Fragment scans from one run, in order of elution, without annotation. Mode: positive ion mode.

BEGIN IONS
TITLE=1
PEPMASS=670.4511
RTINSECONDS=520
670.4494 100
123.0409 10
255.1202 5
237.1066 5
209.0747 4
137.0559 4
329.1531 4
181.0819 4
197.0771 4
447.2888 4
193.0801 3
221.1135 3
251.1221 3
369.1855 3
END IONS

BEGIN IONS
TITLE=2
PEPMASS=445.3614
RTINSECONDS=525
445.3617 100
123.0398 12
183.0610 6
181.0833 6
255.1192 5
197.0760 5
443.3428 5
443.2267 4
237.1440 3
237.1097 3
137.0556 3
179.1037 3
209.0762 3
123.0810 3
END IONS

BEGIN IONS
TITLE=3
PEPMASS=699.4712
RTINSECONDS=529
699.4700 100
123.0413 7
389.2471 4
181.0828 3
209.0772 3
195.0990 3
329.1523 3
117.0900 3
197.0759 3
447.2875 3
175.1337 2
563.3733 2
211.0927 2
137.0558 2
END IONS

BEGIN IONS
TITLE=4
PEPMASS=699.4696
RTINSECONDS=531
699.4697 100
123.0398 6
181.0830 4
197.0792 4
389.2473 3
117.0901 3
193.0825 3
195.0972 3
237.1114 3
209.0760 3
255.1195 3
447.2867 3
267.1164 2
211.0927 2
END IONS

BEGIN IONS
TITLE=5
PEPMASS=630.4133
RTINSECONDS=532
630.4078 100
137.0546 18
123.0402 16
329.1532 14
181.0811 13
628.6469 12
197.0768 10
209.0782 8
195.0979 8
183.0599 8
255.1210 8
627.4479 7
323.1444 7
628.8999 6
END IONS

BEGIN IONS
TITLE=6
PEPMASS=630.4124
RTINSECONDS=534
630.4073 100
123.0407 18
197.0770 16
181.0817 13
329.1532 12
355.0712 11
211.0927 10
137.0562 9
237.1078 9
628.6469 9
195.0989 9
223.0635 8
313.1590 8
209.0782 7
END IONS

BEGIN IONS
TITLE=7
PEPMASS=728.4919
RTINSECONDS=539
728.4917 100
123.0398 3
137.0565 3
117.0902 3
181.0816 3
505.3309 3
193.0806 2
679.4568 2
175.1337 2
255.1183 2
197.0763 2
209.0755 2
385.1828 2
237.1083 2
END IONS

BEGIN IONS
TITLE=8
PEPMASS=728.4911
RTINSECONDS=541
728.4903 100
137.0565 3
447.2852 2
389.2469 2
117.0916 2
181.0822 2
197.0757 2
505.3315 2
329.1586 2
679.4531 2
237.1059 2
255.1192 2
209.0779 2
123.0396 2
END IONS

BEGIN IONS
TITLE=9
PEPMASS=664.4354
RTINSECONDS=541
664.4292 100
329.1547 8
197.0770 7
123.0400 7
181.0810 7
209.0774 6
211.0918 5
133.0850 5
115.0750 5
255.1196 4
195.0970 4
563.3733 4
137.0572 4
661.4943 4
END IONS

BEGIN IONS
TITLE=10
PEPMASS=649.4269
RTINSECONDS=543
649.4201 100
123.0406 13
117.0886 9
137.0564 8
329.1546 7
209.0766 6
197.0771 6
647.4590 5
181.0823 5
341.1549 5
133.0847 4
123.0786 4
179.0671 4
647.5096 4
END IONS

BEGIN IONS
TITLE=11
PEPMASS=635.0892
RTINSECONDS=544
635.0798 100
632.1478 12
632.3976 9
329.1559 6
137.0567 6
123.0418 6
117.0914 6
197.0755 6
505.3345 5
157.1203 4
175.1327 4
632.6616 4
631.8992 4
115.0746 4
END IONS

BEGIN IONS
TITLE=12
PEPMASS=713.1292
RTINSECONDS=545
713.1266 100
123.0395 6
133.0842 5
175.1300 4
181.0809 4
195.0971 4
255.1169 4
87.0439 4
137.0557 4
209.0751 3
237.1078 3
711.4322 3
99.0795 3
117.0894 3
END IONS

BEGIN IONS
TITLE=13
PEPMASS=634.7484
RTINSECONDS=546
634.7440 100
632.3978 14
329.1541 12
631.8981 10
123.0409 10
632.1525 10
181.0819 8
197.0752 8
389.2470 8
123.0809 6
253.1011 5
447.2831 5
137.0562 5
255.1187 5
END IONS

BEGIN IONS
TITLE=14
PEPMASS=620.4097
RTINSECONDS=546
540.0004 100
620.4033 48
477.9851 36
558.0122 33
475.9901 22
393.9680 21
455.9825 19
413.9712 16
415.9698 14
331.9508 12
541.0018 12
351.9562 8
457.9786 7
559.0162 6
END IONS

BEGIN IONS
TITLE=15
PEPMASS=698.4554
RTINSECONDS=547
698.4505 100
123.0402 8
197.0759 4
175.1300 4
255.1171 3
313.1565 3
133.0838 3
181.0815 3
137.0556 3
209.0767 3
123.0800 3
117.0903 3
97.0652 2
329.1560 2
END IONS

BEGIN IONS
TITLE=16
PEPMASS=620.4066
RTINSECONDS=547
540.0002 100
620.4011 44
477.9849 41
558.0133 31
393.9662 25
475.9897 23
455.9835 16
413.9737 14
415.9701 14
331.9513 13
541.0029 11
351.9561 8
289.9420 8
457.9781 8
END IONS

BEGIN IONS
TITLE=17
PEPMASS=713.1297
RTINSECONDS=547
713.1260 100
123.0396 8
133.0838 6
137.0561 5
117.0902 5
197.0773 4
193.0809 4
181.0824 4
255.1161 4
211.0917 4
195.0973 4
323.1403 3
209.0752 3
325.1576 3
END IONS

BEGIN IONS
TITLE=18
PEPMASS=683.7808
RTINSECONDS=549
683.7758 100
123.0408 8
197.0776 7
181.0809 5
117.0909 4
255.1187 4
175.1309 4
209.0759 3
193.0825 3
237.1068 3
195.0971 3
211.0913 3
123.0780 3
295.1476 3
END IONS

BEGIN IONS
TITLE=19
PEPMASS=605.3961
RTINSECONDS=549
605.3937 100
123.0408 11
209.0762 9
329.1529 9
137.0566 8
602.4766 8
603.4895 8
197.0774 7
603.4496 7
195.0985 7
211.0914 7
603.4187 6
447.2858 6
181.0804 6
END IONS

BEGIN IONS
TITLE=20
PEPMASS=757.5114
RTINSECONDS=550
757.5121 100
117.0907 3
389.2475 2
447.2892 2
175.1314 2
115.0734 2
123.0404 2
133.0849 2
137.0560 2
177.1100 2
186.1227 1
255.1182 1
679.4554 1
157.1216 1
END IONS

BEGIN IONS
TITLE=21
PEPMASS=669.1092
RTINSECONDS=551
669.1007 100
123.0410 6
197.0774 5
255.1176 5
329.1575 4
237.1054 4
117.0909 3
175.1323 3
181.0831 3
323.1422 3
137.0547 3
295.1469 3
123.0813 3
353.1526 3
END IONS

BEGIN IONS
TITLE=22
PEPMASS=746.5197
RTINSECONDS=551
117.0895 100
389.2481 84
505.3313 74
175.1318 73
447.2891 67
563.3729 61
123.0408 45
233.1745 43
679.4573 38
621.4119 37
99.0803 36
737.4960 33
157.1213 31
622.4175 31
END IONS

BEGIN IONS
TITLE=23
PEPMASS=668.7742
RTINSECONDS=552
668.7693 100
123.0407 7
175.1326 5
117.0894 5
181.0828 4
137.0566 4
99.0799 4
115.0735 4
447.2881 3
87.0439 3
157.1206 3
237.1080 3
329.1556 3
197.0787 3
END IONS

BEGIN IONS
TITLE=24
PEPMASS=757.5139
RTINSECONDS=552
757.5142 100
133.0845 4
137.0564 3
255.1190 3
123.0402 3
181.0837 3
89.0583 3
117.0909 2
237.1084 2
209.0761 2
505.3284 2
563.3705 2
115.0743 2
87.0433 2
END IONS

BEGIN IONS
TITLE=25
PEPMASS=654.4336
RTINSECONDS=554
654.4266 100
123.0407 5
175.1314 4
447.2866 4
389.2434 4
137.0557 4
117.0909 4
329.1588 4
177.1107 4
255.1185 4
181.0822 3
349.1845 3
237.1088 3
253.1048 3
END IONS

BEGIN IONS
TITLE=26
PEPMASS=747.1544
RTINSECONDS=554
747.1523 100
133.0851 4
117.0910 4
197.0770 3
115.0739 3
137.0557 3
123.0416 3
329.1563 3
175.1326 3
181.0823 2
177.1124 2
99.0800 2
157.1206 2
255.1196 2
END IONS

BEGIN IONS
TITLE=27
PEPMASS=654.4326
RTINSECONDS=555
654.4276 100
123.0415 10
329.1558 6
137.0580 5
181.0822 4
197.0767 4
117.0910 4
209.0784 4
389.2447 4
563.3754 4
237.1067 3
115.0740 3
621.4045 3
393.2082 3
END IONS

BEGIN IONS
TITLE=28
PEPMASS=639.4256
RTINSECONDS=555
639.4167 100
636.1544 6
117.0896 6
635.9050 6
123.0411 5
209.0768 5
115.0735 4
137.0566 4
389.2497 4
181.0816 4
505.3311 4
237.1094 4
251.1253 4
267.1168 4
END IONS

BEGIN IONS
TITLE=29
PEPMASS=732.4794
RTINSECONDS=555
732.4762 100
197.0772 3
123.0403 3
117.0903 3
255.1185 3
175.1329 3
181.0841 3
133.0844 2
177.1121 2
99.0797 2
137.0574 2
115.0731 2
729.5592 2
387.1968 2
END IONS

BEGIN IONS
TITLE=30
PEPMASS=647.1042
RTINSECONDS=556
645.4976 100
123.0406 96
329.1553 78
197.0773 73
447.2885 65
117.0901 59
389.2444 56
505.3243 55
209.0788 45
175.1306 38
313.1966 37
563.3726 36
195.0986 36
181.0831 35
END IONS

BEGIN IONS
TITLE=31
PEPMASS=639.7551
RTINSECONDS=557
639.7518 100
123.0405 8
117.0906 6
447.2908 4
175.1312 4
389.2454 4
209.0782 4
181.0823 4
637.3083 4
505.3333 4
341.1530 4
197.0782 3
293.1728 3
267.1190 3
END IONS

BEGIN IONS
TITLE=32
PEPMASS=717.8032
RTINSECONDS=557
717.8002 100
133.0849 3
137.0565 3
715.9543 3
255.1170 3
329.1545 3
123.0400 3
117.0902 3
181.0837 3
177.1089 3
87.0434 2
197.0783 2
223.0931 2
715.5401 2
END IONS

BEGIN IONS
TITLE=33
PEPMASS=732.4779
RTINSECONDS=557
732.4752 100
137.0570 5
115.0748 4
181.0822 4
123.0403 4
133.0850 4
237.1087 4
157.1218 3
117.0893 3
197.0779 3
329.1541 3
175.1296 3
267.1195 3
255.1195 2
END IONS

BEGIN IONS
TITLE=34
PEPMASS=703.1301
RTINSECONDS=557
703.1244 100
123.0409 5
133.0858 4
197.0776 4
117.0904 4
255.1207 3
195.0973 3
209.0770 3
137.0563 3
181.0813 3
87.0442 3
701.5536 3
211.0929 3
89.0590 2
END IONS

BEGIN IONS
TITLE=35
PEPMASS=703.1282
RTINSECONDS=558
703.1254 100
123.0407 5
117.0907 4
197.0766 4
175.1326 4
133.0857 3
137.0558 3
181.0830 2
701.5190 2
237.1096 2
329.1535 2
89.0584 2
233.1729 2
195.0990 2
END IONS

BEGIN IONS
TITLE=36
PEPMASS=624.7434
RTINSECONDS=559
622.0240 100
623.0270 16
540.0021 11
624.7419 5
477.9868 4
END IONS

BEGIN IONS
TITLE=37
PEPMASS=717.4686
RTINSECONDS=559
717.4662 100
117.0901 6
255.1185 5
175.1314 5
133.0853 4
197.0762 4
329.1520 4
195.0980 3
123.0417 3
137.0550 3
715.5339 3
193.0806 3
209.0806 3
211.0926 3
END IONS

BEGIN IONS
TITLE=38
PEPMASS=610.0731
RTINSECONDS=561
610.0648 100
123.0407 17
255.1183 10
137.0571 9
181.0810 8
117.0902 7
197.0779 6
209.0802 6
237.1036 6
195.0979 6
389.2477 5
447.2905 5
329.1528 5
235.1243 5
END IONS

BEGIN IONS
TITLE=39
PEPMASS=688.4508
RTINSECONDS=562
688.4457 100
123.0408 6
329.1505 4
117.0896 4
197.0760 4
181.0792 4
195.0974 3
137.0553 3
237.1050 3
157.1190 3
255.1175 3
447.2891 3
193.0819 2
685.5317 2
END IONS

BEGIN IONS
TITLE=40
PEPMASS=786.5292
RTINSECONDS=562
786.5292 100
447.2852 3
783.8610 2
117.0900 2
505.3283 2
197.0740 2
123.0407 2
175.1308 2
563.3677 2
389.2490 2
783.5250 2
621.4115 2
679.4508 1
137.0545 1
END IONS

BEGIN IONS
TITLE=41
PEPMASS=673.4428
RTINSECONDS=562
673.4357 100
671.9201 10
197.0755 8
117.0894 5
123.0396 5
329.1528 4
255.1166 4
175.1302 4
181.0811 4
137.0549 4
133.0842 4
237.1054 3
253.0997 3
505.3253 3
END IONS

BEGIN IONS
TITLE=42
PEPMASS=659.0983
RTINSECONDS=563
659.0898 100
117.0878 5
123.0392 5
329.1486 5
115.0717 4
657.4930 4
175.1300 4
209.0732 4
341.1529 4
137.0542 4
181.0784 4
197.0769 3
133.0838 3
193.0792 3
END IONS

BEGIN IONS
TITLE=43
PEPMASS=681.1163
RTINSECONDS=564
123.0386 100
117.0885 64
447.2846 61
678.0913 57
115.0736 51
209.0758 49
505.3250 48
393.2020 43
679.4312 41
382.2187 41
197.0748 39
181.0809 37
193.0799 36
389.2418 35
END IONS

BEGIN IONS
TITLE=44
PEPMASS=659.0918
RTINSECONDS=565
659.0861 100
123.0385 7
117.0882 5
197.0729 5
175.1274 4
329.1463 4
137.0533 3
209.0726 3
349.1732 3
657.4973 3
447.2803 3
87.0417 3
181.0788 3
505.3215 2
END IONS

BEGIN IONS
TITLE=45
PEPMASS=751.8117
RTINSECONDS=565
751.8085 100
133.0832 3
117.0874 3
175.1283 2
123.0385 2
99.0777 2
177.1079 2
197.0750 2
115.0708 1
89.0587 1
433.2429 1
255.1142 1
237.1012 1
87.0426 1
END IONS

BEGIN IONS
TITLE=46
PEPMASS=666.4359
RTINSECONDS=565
123.0375 100
389.2353 87
447.2802 85
505.3188 72
117.0876 71
181.0784 70
563.3557 69
237.1026 65
209.0727 63
195.0941 63
197.0739 61
418.2424 59
331.2010 58
329.1500 53
END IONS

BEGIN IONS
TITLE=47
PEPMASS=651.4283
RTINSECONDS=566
649.8986 100
123.0383 40
175.1271 39
447.2799 36
117.0882 35
505.3186 30
197.0735 29
115.0723 28
133.0816 27
137.0544 27
389.2400 27
329.1453 26
313.1909 26
181.0793 24
END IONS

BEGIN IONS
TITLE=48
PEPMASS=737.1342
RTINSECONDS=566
737.1310 100
175.1274 3
133.0815 3
255.1126 3
117.0883 3
123.0373 2
197.0733 2
233.1660 2
177.1068 2
237.1027 2
89.0573 1
683.4116 1
137.0534 1
193.0777 1
END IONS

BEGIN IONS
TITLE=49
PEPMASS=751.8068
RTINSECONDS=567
751.8063 100
123.0378 4
117.0875 4
133.0810 3
137.0547 3
89.0579 2
697.4283 2
175.1269 2
197.0723 2
99.0776 2
177.1059 2
255.1138 2
147.0972 2
737.1287 2
END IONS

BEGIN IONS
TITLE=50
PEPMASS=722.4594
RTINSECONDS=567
722.4556 100
117.0864 4
719.4375 4
123.0371 3
719.9432 3
719.6897 3
133.0820 3
175.1275 3
181.0791 3
720.1864 3
197.0710 2
137.0527 2
115.0732 2
177.1075 2
END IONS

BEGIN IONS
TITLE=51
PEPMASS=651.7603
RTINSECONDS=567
650.1477 100
649.9005 77
123.0379 69
117.0878 67
389.2393 58
329.1451 43
447.2791 36
137.0543 36
197.0724 35
133.0812 33
211.0878 31
181.0782 31
505.3233 30
409.2544 29
END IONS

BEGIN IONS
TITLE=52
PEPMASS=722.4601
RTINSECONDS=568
722.4571 100
123.0392 3
719.9462 3
719.4425 3
133.0818 3
197.0724 3
719.6912 3
137.0547 2
117.0884 2
720.1951 2
115.0708 2
237.1016 2
175.1284 2
157.1184 2
END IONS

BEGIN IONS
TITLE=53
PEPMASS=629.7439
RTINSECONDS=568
629.7352 100
628.1389 22
627.8863 13
117.0881 6
123.0386 6
329.1480 6
181.0772 6
175.1277 5
197.0727 4
389.2413 4
447.2777 4
137.0523 4
627.4744 4
209.0727 3
END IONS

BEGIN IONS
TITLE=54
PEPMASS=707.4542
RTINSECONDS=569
707.4478 100
117.0888 5
123.0381 4
329.1462 4
175.1281 3
197.0732 3
181.0780 3
233.1691 3
115.0725 3
87.0411 3
211.0867 3
133.0823 2
89.0586 2
99.0775 2
END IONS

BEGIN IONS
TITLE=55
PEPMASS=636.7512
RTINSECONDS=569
209.0716 100
123.0386 88
447.2762 86
117.0866 67
329.1458 57
175.1274 56
389.2401 55
115.0726 51
432.2608 50
195.0926 48
197.0722 48
563.3600 47
137.0535 45
505.3183 44
END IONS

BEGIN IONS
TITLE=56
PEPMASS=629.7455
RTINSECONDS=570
629.7397 100
628.1413 13
627.8906 13
389.2424 5
123.0382 5
505.3249 5
329.1522 5
137.0545 4
117.0875 4
197.0725 4
255.1147 4
563.3664 3
87.0425 3
313.1556 3
END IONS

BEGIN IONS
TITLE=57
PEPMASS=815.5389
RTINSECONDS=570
815.5406 100
563.3644 2
117.0884 2
175.1289 2
505.3246 2
447.2831 2
621.4026 1
679.4443 1
389.2435 1
795.5294 1
737.4855 1
133.0830 1
157.1197 1
99.0784 1
END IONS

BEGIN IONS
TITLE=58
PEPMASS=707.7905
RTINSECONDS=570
707.7870 100
117.0894 3
133.0837 3
175.1303 3
115.0737 2
197.0732 2
329.1516 2
123.0388 2
137.0553 2
255.1144 2
209.0778 2
89.0579 2
99.0782 2
193.0803 2
END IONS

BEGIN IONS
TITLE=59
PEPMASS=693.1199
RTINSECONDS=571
693.1122 100
117.0886 5
197.0756 4
133.0842 3
329.1531 2
123.0387 2
209.0750 2
137.0529 2
233.1701 2
87.0419 2
255.1132 2
177.1106 2
115.0720 2
99.0776 2
END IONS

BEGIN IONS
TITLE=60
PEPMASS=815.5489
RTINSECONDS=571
815.5498 100
447.2892 2
505.3311 1
621.4122 1
117.0899 1
389.2478 1
563.3712 1
679.4507 1
175.1328 1
737.4904 1
133.0846 1
186.1212 1
157.1212 1
123.0410 1
END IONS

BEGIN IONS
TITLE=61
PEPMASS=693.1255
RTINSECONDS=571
693.1199 100
123.0413 4
117.0903 3
175.1298 3
197.0763 3
157.1199 2
329.1547 2
255.1194 2
87.0434 2
385.1807 2
115.0736 2
108.0856 2
211.0934 2
237.1056 2
END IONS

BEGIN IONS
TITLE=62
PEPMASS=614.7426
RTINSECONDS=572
614.7363 100
123.0403 6
313.1612 6
329.1527 6
137.0560 6
255.1160 4
447.2896 4
181.0803 4
237.1087 4
311.1429 4
389.2477 3
195.0974 3
117.0898 3
505.3274 3
END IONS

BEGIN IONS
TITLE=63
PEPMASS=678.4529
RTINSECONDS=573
678.4480 100
675.6832 18
675.4293 12
675.9333 9
676.1832 8
117.0903 4
123.0406 4
181.0826 4
137.0556 4
676.4383 3
115.0742 3
211.0917 3
209.0772 3
175.1310 3
END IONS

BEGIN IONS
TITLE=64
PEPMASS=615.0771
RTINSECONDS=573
615.0751 100
123.0408 13
329.1552 8
181.0829 7
255.1180 6
447.2920 6
123.0798 6
505.3324 5
137.0564 5
197.0776 5
389.2547 4
237.1056 4
209.0785 4
295.1516 4
END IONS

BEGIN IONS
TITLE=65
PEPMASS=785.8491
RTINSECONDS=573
785.8463 100
133.0846 3
123.0417 2
117.0896 2
177.1105 2
783.8685 2
175.1328 2
197.0764 2
89.0591 2
783.5260 2
195.0990 1
137.0568 1
329.1555 1
211.0960 1
END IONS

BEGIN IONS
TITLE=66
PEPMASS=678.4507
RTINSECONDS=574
678.4466 100
675.6808 10
675.9310 9
675.4315 8
676.1805 4
117.0896 4
175.1309 4
123.0411 3
115.0743 3
181.0822 2
676.4313 2
137.0567 2
209.0778 2
447.2923 2
END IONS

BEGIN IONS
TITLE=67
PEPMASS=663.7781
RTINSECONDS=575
663.7715 100
117.0904 4
197.0762 4
123.0404 3
447.2906 3
175.1339 3
89.0586 3
661.5307 3
157.1217 3
255.1187 3
211.0937 3
115.0745 3
181.0819 3
133.0863 3
END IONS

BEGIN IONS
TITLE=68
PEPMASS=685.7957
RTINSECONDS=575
505.3254 100
117.0902 89
329.1541 82
175.1311 77
447.2817 77
563.3710 74
123.0406 72
181.0816 69
137.0556 68
197.0762 65
237.1076 63
389.2473 62
621.4089 58
133.0834 54
END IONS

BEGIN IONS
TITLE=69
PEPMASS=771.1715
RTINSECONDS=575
771.1713 100
133.0851 3
123.0398 2
197.0756 2
99.0803 2
117.0904 2
89.0585 2
115.0750 2
157.1214 1
177.1105 1
137.0578 1
349.1801 1
87.0440 1
397.1810 1
END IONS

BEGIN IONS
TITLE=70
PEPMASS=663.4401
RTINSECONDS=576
663.4360 100
117.0900 5
123.0409 3
197.0759 3
329.1548 3
447.2921 3
175.1310 2
137.0559 2
193.0824 2
211.0914 2
115.0746 2
505.3280 2
237.1066 2
551.3368 2
END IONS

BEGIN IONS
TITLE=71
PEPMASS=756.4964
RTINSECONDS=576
756.4944 100
117.0895 3
137.0567 2
123.0408 2
133.0850 2
175.1317 1
99.0795 1
193.0824 1
271.1146 1
89.0581 1
237.1094 1
115.0739 1
197.0764 1
233.1732 1
END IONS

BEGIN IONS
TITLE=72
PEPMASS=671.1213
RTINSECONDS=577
117.0903 100
447.2883 90
123.0404 80
454.2782 66
133.0849 54
389.2452 53
137.0571 52
505.3300 48
181.0817 44
255.1177 43
380.2430 41
512.3220 40
195.0965 40
193.0826 40
END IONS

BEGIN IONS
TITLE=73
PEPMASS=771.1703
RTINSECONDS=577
771.1693 100
133.0846 3
123.0403 3
115.0746 2
197.0766 2
211.0925 2
255.1168 2
89.0595 2
447.2910 2
175.1294 2
99.0798 2
237.1068 2
181.0796 2
117.0887 2
END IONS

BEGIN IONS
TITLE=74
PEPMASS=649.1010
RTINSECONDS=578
649.0942 100
123.0404 7
117.0903 5
175.1301 4
389.2456 4
197.0766 4
329.1547 3
447.2884 3
137.0557 3
505.3314 3
255.1173 3
115.0743 3
621.4135 3
157.1205 2
END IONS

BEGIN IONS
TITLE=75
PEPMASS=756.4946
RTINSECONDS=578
756.4940 100
117.0898 2
123.0400 2
137.0551 2
115.0740 2
175.1329 2
157.1204 2
99.0805 2
133.0843 2
89.0592 1
181.0824 1
209.0774 1
237.1045 1
197.0765 1
END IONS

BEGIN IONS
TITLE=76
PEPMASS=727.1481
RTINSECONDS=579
727.1423 100
123.0406 3
117.0900 3
723.4675 3
133.0853 3
723.7138 2
175.1306 2
115.0738 2
209.0759 2
87.0440 2
195.0969 2
157.1215 2
177.1112 2
237.1070 2
END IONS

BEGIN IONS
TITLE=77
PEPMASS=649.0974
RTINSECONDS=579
649.0935 100
123.0408 3
117.0891 3
329.1538 3
389.2480 3
505.3289 2
137.0553 2
447.2926 2
197.0765 2
175.1299 2
237.1071 2
331.2083 2
563.3705 2
435.2512 2
END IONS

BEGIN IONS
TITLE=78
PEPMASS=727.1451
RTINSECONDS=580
727.1422 100
117.0897 3
123.0404 2
115.0750 2
133.0837 2
197.0762 2
723.4558 1
137.0567 1
723.7139 1
175.1306 1
157.1206 1
181.0817 1
193.0828 1
195.0966 1
END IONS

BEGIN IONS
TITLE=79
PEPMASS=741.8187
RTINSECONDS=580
741.8168 100
117.0899 3
123.0404 3
157.1219 2
237.1060 2
175.1296 2
133.0848 1
209.0767 1
505.3235 1
99.0787 1
87.0425 1
197.0775 1
89.0592 1
437.2292 1
END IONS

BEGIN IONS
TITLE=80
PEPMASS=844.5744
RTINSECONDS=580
844.5724 100
621.4140 2
117.0895 2
679.4562 1
447.2874 1
389.2477 1
505.3302 1
563.3693 1
175.1310 1
795.5402 1
737.4941 1
157.1192 1
186.1213 1
233.1720 1
END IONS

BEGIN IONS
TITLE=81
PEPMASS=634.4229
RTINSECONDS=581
634.4178 100
631.6517 12
631.9033 9
631.4003 8
632.1528 6
329.1537 5
447.2844 4
123.0404 4
197.0763 3
117.0899 3
137.0560 3
563.3715 3
181.0827 2
389.2510 2
END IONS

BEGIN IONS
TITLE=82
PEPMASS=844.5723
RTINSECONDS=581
844.5718 100
447.2897 2
563.3692 2
505.3291 2
389.2473 2
737.4954 1
621.4138 1
790.5162 1
117.0900 1
679.4520 1
175.1306 1
157.1014 1
790.1805 1
186.1220 1
END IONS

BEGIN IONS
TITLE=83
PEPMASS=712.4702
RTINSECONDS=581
712.4662 100
175.1313 3
117.0901 3
123.0413 2
115.0739 2
89.0586 2
157.1203 2
197.0755 1
233.1722 1
108.0848 1
137.0563 1
329.1549 1
389.2415 1
209.0760 1
END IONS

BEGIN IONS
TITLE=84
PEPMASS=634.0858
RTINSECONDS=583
634.0826 100
631.6482 10
631.9025 7
631.4028 6
329.1530 4
181.0817 4
123.0390 4
505.3290 3
632.1517 3
137.0559 3
197.0769 3
117.0903 3
255.1183 3
389.2445 3
END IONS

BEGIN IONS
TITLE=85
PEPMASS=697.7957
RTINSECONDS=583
697.7909 100
117.0901 3
175.1305 3
99.0794 2
123.0406 2
133.0841 2
157.1197 2
115.0751 2
137.0559 2
329.1540 2
505.3304 2
237.1068 2
233.1724 2
195.0969 2
END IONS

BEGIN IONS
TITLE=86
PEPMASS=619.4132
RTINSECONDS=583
619.4082 100
540.0006 71
477.9844 23
558.0109 20
475.9878 16
455.9842 13
393.9664 12
415.9689 9
413.9698 8
331.9506 7
541.0003 5
123.0410 5
457.9794 4
289.9399 4
END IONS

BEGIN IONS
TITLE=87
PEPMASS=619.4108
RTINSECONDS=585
619.4086 100
540.0003 63
477.9838 23
558.0098 19
475.9908 14
393.9649 13
455.9827 10
413.9713 7
415.9679 7
331.9520 6
351.9567 4
541.0032 4
123.0403 4
457.9793 3
END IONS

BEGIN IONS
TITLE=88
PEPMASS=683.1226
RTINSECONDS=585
683.1164 100
679.4365 5
679.6857 5
123.0409 4
679.9333 4
117.0892 3
137.0554 2
115.0738 2
237.1072 2
197.0766 2
175.1301 2
329.1531 2
133.0839 2
255.1188 2
END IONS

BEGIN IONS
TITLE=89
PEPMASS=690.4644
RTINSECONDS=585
117.0898 100
123.0409 91
133.0843 83
329.1554 83
447.2876 81
255.1171 81
175.1311 81
389.2491 80
137.0565 65
505.3314 63
454.2769 62
512.3213 58
396.2372 57
483.3015 55
END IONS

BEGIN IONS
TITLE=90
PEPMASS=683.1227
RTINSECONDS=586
683.1190 100
679.6838 4
679.4365 3
117.0904 2
123.0402 2
679.9388 2
447.2900 2
157.1205 2
389.2496 2
255.1169 2
137.0572 1
115.0741 1
99.0811 1
251.1265 1
END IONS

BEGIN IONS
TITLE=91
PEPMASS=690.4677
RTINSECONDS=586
447.2906 100
329.1536 80
117.0896 79
123.0411 71
389.2475 63
621.4103 58
99.0802 58
137.0570 57
454.2834 56
175.1325 55
563.3760 53
425.2609 52
195.0981 52
505.3326 51
END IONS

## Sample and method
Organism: Mus musculus
Mass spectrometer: maXis
Preparation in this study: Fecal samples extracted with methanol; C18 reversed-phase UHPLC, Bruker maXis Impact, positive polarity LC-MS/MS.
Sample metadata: method: C18 RP-UHPLC, positive mode, maXis Impact; extract: methanol; material: feces
Dataset: SEED Mouse Fecal
